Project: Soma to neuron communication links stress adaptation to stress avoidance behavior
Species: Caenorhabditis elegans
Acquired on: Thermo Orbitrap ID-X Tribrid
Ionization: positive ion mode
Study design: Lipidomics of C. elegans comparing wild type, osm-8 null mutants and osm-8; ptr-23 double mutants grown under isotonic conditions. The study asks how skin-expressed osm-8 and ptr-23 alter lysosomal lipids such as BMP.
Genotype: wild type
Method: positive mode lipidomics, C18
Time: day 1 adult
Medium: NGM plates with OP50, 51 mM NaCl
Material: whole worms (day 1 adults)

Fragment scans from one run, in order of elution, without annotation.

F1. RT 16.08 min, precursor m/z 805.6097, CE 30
peak 86.0962 / 4, peak 124.9995 / 2, peak 184.0733 / 100, peak 185.0766 / 18, peak 186.0775 / 6

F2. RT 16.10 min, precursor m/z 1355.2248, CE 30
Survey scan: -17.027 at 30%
peak 146.1335 / 8, peak 173.0807 / 100, peak 174.0850 / 15, peak 284.8096 / 7, peak 341.8416 / 8, peak 473.0892 / 7

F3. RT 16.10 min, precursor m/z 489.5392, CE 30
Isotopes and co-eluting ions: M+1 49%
peak 57.0698 / 93, peak 59.9483 / 33, peak 69.0695 / 49, peak 71.0854 / 83, peak 83.0853 / 54, peak 85.1009 / 58, peak 97.1012 / 100, peak 111.1171 / 86

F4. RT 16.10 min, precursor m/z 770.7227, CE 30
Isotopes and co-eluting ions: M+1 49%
peak 95.0854 / 2, peak 102.1274 / 9, peak 184.0731 / 3, peak 238.2528 / 17, peak 239.2563 / 13, peak 240.2596 / 3, peak 250.2527 / 100, peak 251.2560 / 85, peak 252.2596 / 24, peak 268.2624 / 7, peak 269.2665 / 7, peak 356.3522 / 3, peak 357.3554 / 3, peak 577.5727 / 3, peak 578.5790 / 5, peak 588.5745 / 5, peak 589.5751 / 10, peak 590.5786 / 28, peak 591.5886 / 6, peak 592.5941 / 9, peak 607.5829 / 2, peak 608.5884 / 6

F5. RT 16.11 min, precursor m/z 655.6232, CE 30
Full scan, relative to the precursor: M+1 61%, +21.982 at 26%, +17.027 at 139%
peak 102.9402 / 90, peak 167.1468 / 88, peak 175.0213 / 94, peak 280.0199 / 96, peak 555.2457 / 100

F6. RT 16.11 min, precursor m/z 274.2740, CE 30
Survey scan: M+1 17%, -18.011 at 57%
peak 56.8514 / 12, peak 63.4886 / 18, peak 82.4058 / 15, peak 217.1353 / 17, peak 257.1374 / 18, peak 274.2730 / 100

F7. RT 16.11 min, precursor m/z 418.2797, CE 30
peak 83.2719 / 85, peak 90.0788 / 84, peak 108.5205 / 100, peak 117.5527 / 99

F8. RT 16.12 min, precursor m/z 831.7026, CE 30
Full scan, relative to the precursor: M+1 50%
peak 134.9998 / 3, peak 146.1427 / 3, peak 184.0733 / 35, peak 185.0773 / 5, peak 197.0818 / 3, peak 238.2524 / 18, peak 250.2526 / 100, peak 251.2557 / 5, peak 268.2630 / 8, peak 356.3534 / 7, peak 576.5739 / 9, peak 588.5716 / 42, peak 589.5748 / 4, peak 590.5892 / 7, peak 606.4779 / 4, peak 606.5800 / 18, peak 626.9655 / 4, peak 768.6352 / 11

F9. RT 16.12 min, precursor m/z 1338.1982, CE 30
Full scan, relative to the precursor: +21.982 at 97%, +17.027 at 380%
peak 173.0804 / 100, peak 291.2225 / 14

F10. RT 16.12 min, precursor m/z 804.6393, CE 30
peak 86.0962 / 3, peak 184.0733 / 100, peak 185.0765 / 12

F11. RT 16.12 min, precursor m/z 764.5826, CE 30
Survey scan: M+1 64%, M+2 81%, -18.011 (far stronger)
peak 95.0852 / 36, peak 97.0922 / 30, peak 102.1277 / 100, peak 164.0089 / 55, peak 184.0728 / 51, peak 194.9955 / 30, peak 686.8682 / 33, peak 721.5078 / 55

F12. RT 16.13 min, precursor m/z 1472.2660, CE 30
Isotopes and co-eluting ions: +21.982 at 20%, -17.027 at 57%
peak 184.0730 / 100, peak 284.2694 / 18, peak 503.2912 / 20, peak 577.5528 / 20, peak 615.5750 / 52, peak 616.5756 / 31, peak 819.1740 / 18

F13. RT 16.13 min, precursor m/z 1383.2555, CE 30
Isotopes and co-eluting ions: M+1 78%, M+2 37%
peak 184.0732 / 94, peak 197.9344 / 100, peak 273.7844 / 73, peak 354.2335 / 87, peak 375.8430 / 85, peak 377.2526 / 97, peak 1012.4447 / 90, peak 1064.8914 / 94

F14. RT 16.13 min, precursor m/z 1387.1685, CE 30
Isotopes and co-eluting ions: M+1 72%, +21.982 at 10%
peak 145.8270 / 76, peak 377.2401 / 78, peak 577.5589 / 100, peak 619.2399 / 83

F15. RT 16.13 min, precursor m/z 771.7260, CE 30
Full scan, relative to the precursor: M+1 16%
peak 86.0961 / 2, peak 184.0731 / 100, peak 250.2526 / 5, peak 251.2557 / 6, peak 252.2601 / 2, peak 631.5664 / 9

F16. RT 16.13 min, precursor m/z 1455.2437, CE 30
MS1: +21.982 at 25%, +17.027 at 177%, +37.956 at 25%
peak 184.0736 / 77, peak 231.2994 / 84, peak 250.2529 / 100, peak 329.9169 / 72

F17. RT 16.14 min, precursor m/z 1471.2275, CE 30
peak 184.0723 / 100, peak 325.2744 / 30, peak 615.5717 / 58, peak 935.9899 / 25, peak 1303.4629 / 23, peak 1439.9836 / 31

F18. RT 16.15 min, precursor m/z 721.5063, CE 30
peak 85.1013 / 100, peak 86.1044 / 54, peak 94.0643 / 34, peak 232.9082 / 30, peak 332.7358 / 31, peak 579.5583 / 77, peak 580.5649 / 92

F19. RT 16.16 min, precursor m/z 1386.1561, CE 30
peak 184.0742 / 46, peak 196.7857 / 31, peak 260.5491 / 32, peak 325.2731 / 100, peak 346.4781 / 27

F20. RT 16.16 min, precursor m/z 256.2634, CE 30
peak 52.5955 / 15, peak 53.1539 / 17, peak 64.5898 / 16, peak 70.7824 / 16, peak 132.2016 / 21, peak 210.8448 / 16, peak 218.6466 / 17, peak 256.2633 / 100

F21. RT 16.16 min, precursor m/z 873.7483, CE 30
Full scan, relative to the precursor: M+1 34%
peak 377.0017 / 89, peak 378.6595 / 100, peak 497.3561 / 92, peak 585.2449 / 89

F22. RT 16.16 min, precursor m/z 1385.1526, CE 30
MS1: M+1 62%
peak 148.8581 / 23, peak 225.2520 / 25, peak 325.2735 / 100, peak 452.3139 / 25, peak 602.5636 / 28, peak 815.4454 / 27, peak 959.4608 / 25, peak 1296.3738 / 29

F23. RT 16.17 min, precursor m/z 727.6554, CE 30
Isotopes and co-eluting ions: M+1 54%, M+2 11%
peak 170.0307 / 86, peak 436.7522 / 96, peak 679.4791 / 100

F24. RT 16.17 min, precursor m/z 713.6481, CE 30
peak 85.0649 / 34, peak 113.0598 / 100, peak 118.0525 / 37, peak 184.0728 / 39, peak 250.2527 / 90, peak 265.9315 / 33, peak 395.3174 / 49, peak 572.5757 / 34, peak 705.3077 / 33

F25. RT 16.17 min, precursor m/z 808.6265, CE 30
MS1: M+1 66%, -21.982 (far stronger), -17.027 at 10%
peak 184.0729 / 10, peak 186.0777 / 1, peak 232.0711 / 2, peak 280.0923 / 1, peak 655.6742 / 1, peak 808.6257 / 100

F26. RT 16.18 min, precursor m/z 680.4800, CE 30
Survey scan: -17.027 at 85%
peak 123.9928 / 23, peak 200.9080 / 23, peak 495.2658 / 79, peak 551.3298 / 100, peak 607.3883 / 37, peak 626.3067 / 27, peak 673.3375 / 25

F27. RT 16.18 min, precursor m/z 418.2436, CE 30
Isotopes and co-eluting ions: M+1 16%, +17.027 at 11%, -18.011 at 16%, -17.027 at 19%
peak 88.1120 / 100, peak 227.0964 / 83, peak 247.8750 / 80, peak 341.1821 / 68, peak 353.0000 / 80

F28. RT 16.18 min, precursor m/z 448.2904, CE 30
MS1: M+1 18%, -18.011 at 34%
peak 59.0604 / 29, peak 88.1120 / 100, peak 90.0206 / 29, peak 152.1182 / 32, peak 156.8746 / 25, peak 172.1055 / 30, peak 180.0242 / 29, peak 227.9349 / 33

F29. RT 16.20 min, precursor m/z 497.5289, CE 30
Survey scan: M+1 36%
peak 59.0603 / 97, peak 84.1197 / 100, peak 86.0257 / 91, peak 133.0865 / 89

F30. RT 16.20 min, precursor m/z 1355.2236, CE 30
peak 310.3074 / 86, peak 315.8006 / 87, peak 584.8871 / 92, peak 849.5381 / 100

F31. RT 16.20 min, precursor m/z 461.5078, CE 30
peak 59.0603 / 100, peak 75.9450 / 91, peak 78.9700 / 76, peak 326.2484 / 98

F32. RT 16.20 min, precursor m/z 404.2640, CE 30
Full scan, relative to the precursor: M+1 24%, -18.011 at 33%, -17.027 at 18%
peak 75.6726 / 36, peak 79.5749 / 43, peak 80.7091 / 32, peak 88.1118 / 100

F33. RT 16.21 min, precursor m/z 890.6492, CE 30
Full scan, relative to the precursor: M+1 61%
peak 95.0855 / 73, peak 107.0853 / 60, peak 109.1015 / 100, peak 121.1016 / 92, peak 135.1169 / 67, peak 149.1325 / 62, peak 184.0738 / 75, peak 290.1676 / 51, peak 698.3719 / 51

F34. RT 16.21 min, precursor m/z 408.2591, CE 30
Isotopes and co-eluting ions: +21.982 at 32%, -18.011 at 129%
peak 97.0648 / 92, peak 225.9708 / 100

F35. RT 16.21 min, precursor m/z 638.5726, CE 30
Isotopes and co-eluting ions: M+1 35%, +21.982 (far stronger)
peak 312.1400 / 93, peak 326.1667 / 90, peak 512.9628 / 100, peak 523.8217 / 87

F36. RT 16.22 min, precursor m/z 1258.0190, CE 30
peak 142.9609 / 20, peak 665.5134 / 53, peak 666.5183 / 100, peak 761.1522 / 24

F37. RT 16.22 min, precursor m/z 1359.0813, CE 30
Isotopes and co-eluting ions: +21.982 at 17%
peak 149.2819 / 74, peak 173.6155 / 73, peak 202.5017 / 100, peak 215.0681 / 94, peak 598.5228 / 84, peak 738.4238 / 92

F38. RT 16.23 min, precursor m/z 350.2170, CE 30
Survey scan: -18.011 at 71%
peak 50.5276 / 79, peak 55.5601 / 81, peak 79.6059 / 100, peak 85.3655 / 86, peak 150.6002 / 97, peak 294.7489 / 91

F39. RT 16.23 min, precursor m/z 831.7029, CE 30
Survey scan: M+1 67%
peak 184.0737 / 100, peak 185.0787 / 17, peak 241.0964 / 28, peak 375.4618 / 12, peak 577.5588 / 20, peak 809.9920 / 14

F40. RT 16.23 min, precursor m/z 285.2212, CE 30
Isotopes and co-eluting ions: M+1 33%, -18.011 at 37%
peak 67.9655 / 62, peak 77.9139 / 79, peak 152.1111 / 68, peak 268.0034 / 75, peak 285.2212 / 100

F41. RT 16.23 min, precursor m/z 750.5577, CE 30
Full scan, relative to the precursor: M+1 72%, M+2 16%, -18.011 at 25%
peak 88.1119 / 100, peak 102.0844 / 4, peak 176.8829 / 3, peak 208.0859 / 4, peak 360.9428 / 4, peak 465.3193 / 5

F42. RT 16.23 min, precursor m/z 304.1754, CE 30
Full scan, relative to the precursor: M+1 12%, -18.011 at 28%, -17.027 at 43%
peak 56.8539 / 85, peak 62.7243 / 100, peak 98.2731 / 84, peak 99.4206 / 96, peak 151.7698 / 99

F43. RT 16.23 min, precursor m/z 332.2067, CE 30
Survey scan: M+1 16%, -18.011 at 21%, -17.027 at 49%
peak 88.1122 / 79, peak 95.0856 / 100, peak 109.9490 / 70, peak 181.0499 / 74, peak 183.1226 / 79, peak 202.8228 / 68, peak 210.0722 / 66

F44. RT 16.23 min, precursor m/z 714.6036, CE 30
peak 113.0598 / 12, peak 250.2519 / 100, peak 251.2565 / 69, peak 573.5809 / 45

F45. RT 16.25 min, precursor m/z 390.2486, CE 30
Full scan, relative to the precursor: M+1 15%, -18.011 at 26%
peak 63.9760 / 5, peak 88.1118 / 9, peak 149.0229 / 100, peak 167.0339 / 13, peak 173.1408 / 6, peak 251.3111 / 5

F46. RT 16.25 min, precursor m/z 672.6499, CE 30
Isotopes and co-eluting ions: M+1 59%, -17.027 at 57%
peak 71.0855 / 75, peak 83.0856 / 75, peak 85.1011 / 71, peak 89.0598 / 97, peak 97.1010 / 74, peak 103.1297 / 33, peak 111.1165 / 83, peak 113.0597 / 51, peak 125.1332 / 45, peak 133.0863 / 100, peak 148.9916 / 33, peak 162.8639 / 36

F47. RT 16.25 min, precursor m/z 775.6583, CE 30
peak 86.0966 / 4, peak 184.0731 / 100, peak 185.0766 / 12, peak 186.0779 / 4, peak 632.5696 / 4, peak 633.5720 / 4, peak 634.5769 / 16

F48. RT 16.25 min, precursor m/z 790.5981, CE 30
peak 91.0539 / 3, peak 95.0854 / 9, peak 117.0700 / 4, peak 119.0855 / 3, peak 131.0856 / 3, peak 133.1013 / 3, peak 145.1013 / 2, peak 170.0581 / 4, peak 184.0731 / 100, peak 185.0766 / 5, peak 187.1337 / 5, peak 201.1645 / 4, peak 471.3487 / 5, peak 603.5881 / 3, peak 621.5945 / 7, peak 650.9255 / 2

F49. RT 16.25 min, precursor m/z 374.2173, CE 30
peak 56.9171 / 47, peak 88.1122 / 100, peak 111.0804 / 66, peak 130.0857 / 44, peak 185.2103 / 45

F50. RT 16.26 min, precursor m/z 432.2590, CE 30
peak 59.0602 / 27, peak 88.1119 / 100, peak 341.6521 / 22

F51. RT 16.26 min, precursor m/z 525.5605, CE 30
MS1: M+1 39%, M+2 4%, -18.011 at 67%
peak 57.0696 / 37, peak 71.0858 / 49, peak 83.0852 / 34, peak 85.1010 / 39, peak 89.0596 / 100, peak 97.1007 / 54, peak 133.0859 / 94, peak 177.1127 / 41, peak 206.1357 / 29

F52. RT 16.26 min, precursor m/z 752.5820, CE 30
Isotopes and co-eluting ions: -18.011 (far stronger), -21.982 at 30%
peak 114.1508 / 9, peak 120.9664 / 26, peak 164.0083 / 35, peak 184.0732 / 20, peak 363.2912 / 9, peak 368.9630 / 9, peak 612.5695 / 100, peak 710.5481 / 31

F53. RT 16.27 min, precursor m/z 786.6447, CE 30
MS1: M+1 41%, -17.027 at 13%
peak 95.0852 / 3, peak 109.1007 / 3, peak 184.0729 / 100, peak 185.0768 / 3, peak 238.2527 / 8, peak 250.2522 / 39, peak 268.2619 / 4, peak 303.1038 / 3, peak 588.5734 / 9, peak 603.5288 / 6, peak 631.5710 / 4, peak 645.5815 / 5

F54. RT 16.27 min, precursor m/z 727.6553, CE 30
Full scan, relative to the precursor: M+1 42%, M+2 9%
peak 86.7380 / 61, peak 100.7285 / 57, peak 268.0047 / 58, peak 273.6213 / 58, peak 273.6581 / 64, peak 345.3574 / 61, peak 559.1879 / 100

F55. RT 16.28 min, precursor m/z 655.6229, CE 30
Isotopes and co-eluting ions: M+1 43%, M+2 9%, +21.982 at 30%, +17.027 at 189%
peak 83.0862 / 27, peak 97.1013 / 100, peak 111.1164 / 39, peak 154.1715 / 32, peak 250.2543 / 42, peak 268.2630 / 52, peak 281.9473 / 29, peak 631.0190 / 35, peak 638.6094 / 58

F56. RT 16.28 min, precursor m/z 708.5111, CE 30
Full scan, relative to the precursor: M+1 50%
peak 306.9186 / 8, peak 439.2059 / 13, peak 495.2668 / 100, peak 496.2664 / 8, peak 551.3278 / 95, peak 552.3323 / 12, peak 607.3892 / 81, peak 663.4523 / 36

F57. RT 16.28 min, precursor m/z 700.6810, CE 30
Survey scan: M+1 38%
peak 89.8372 / 87, peak 100.1639 / 94, peak 138.3421 / 82, peak 313.3958 / 87, peak 408.3854 / 87, peak 461.0314 / 94, peak 524.5054 / 100

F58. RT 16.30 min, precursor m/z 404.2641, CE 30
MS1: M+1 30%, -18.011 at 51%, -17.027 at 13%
peak 73.9791 / 36, peak 80.7475 / 37, peak 83.3073 / 41, peak 86.7572 / 36, peak 88.1120 / 100, peak 107.5166 / 37, peak 317.2378 / 45

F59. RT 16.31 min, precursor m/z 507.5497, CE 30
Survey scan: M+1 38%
peak 57.0698 / 77, peak 59.0605 / 49, peak 63.0445 / 50, peak 71.0850 / 49, peak 85.1011 / 72, peak 88.1120 / 100, peak 97.0646 / 69, peak 97.1012 / 68, peak 111.1166 / 57, peak 181.8039 / 48

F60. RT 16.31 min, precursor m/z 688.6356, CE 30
peak 89.0596 / 80, peak 108.1348 / 39, peak 113.0596 / 91, peak 126.8801 / 35, peak 130.9541 / 37, peak 133.0860 / 100, peak 235.0647 / 37, peak 553.7714 / 39

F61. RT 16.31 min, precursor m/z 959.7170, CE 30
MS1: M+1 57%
peak 184.0730 / 20, peak 187.1450 / 19, peak 204.1700 / 100, peak 230.1495 / 15, peak 273.1910 / 11, peak 921.9613 / 10

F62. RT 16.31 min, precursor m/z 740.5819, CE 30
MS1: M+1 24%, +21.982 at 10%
peak 305.7311 / 50, peak 508.1962 / 56, peak 577.5596 / 63, peak 705.5789 / 100

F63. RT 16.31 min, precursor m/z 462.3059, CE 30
peak 59.0603 / 59, peak 65.9326 / 55, peak 88.1118 / 100, peak 267.9355 / 48
